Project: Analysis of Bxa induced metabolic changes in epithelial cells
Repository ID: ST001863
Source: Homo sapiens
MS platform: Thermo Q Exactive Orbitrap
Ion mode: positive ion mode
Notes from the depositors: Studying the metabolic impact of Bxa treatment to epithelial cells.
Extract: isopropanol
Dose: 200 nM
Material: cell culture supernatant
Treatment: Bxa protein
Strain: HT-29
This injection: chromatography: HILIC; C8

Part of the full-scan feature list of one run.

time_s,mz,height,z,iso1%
546,309.138,2.7e4,1,20
547,286.140,3.2e4,-,-
547,139.098,1.1e5,1,6
548,196.170,2.0e5,-,-
549,119.090,1.7e5,-,-
549,171.149,5.4e4,-,-
550,350.893,5.6e4,-,-
550,255.047,3.5e4,-,-
550,288.922,3.5e4,-,-
550,265.177,1.2e5,-,-
550,74.096,9.0e4,-,-
551,296.046,6.2e4,-,-
551,220.935,5.2e4,-,-
551,163.133,1.3e5,-,-
551,158.027,1.1e5,-,-
551,123.055,2.1e4,-,-
552,132.102,1.7e5,-,-
552,289.293,6.0e4,-,-
552,152.947,7.0e4,-,-
552,330.301,2.7e4,-,-
553,285.166,7.0e4,1,11
553,247.127,3.4e4,-,-
553,307.148,2.0e5,1,10
553,269.063,3.8e4,-,-
554,250.178,2.6e4,1,22
554,430.918,2.4e4,-,-
554,242.031,2.3e4,-,-
554,296.989,4.4e4,-,-
554,300.960,3.1e4,-,-
554,278.978,8.7e4,1,8
554,482.405,2.5e4,-,-
554,368.948,2.0e4,-,-
555,320.005,5.3e4,1,10
555,284.995,2.9e4,-,-
556,367.183,1.5e5,1,15
556,116.071,7.1e4,-,-
557,437.258,1.2e5,1,16
557,281.054,5.0e4,-,-
557,343.024,3.6e4,-,-
557,130.097,1.5e5,-,-
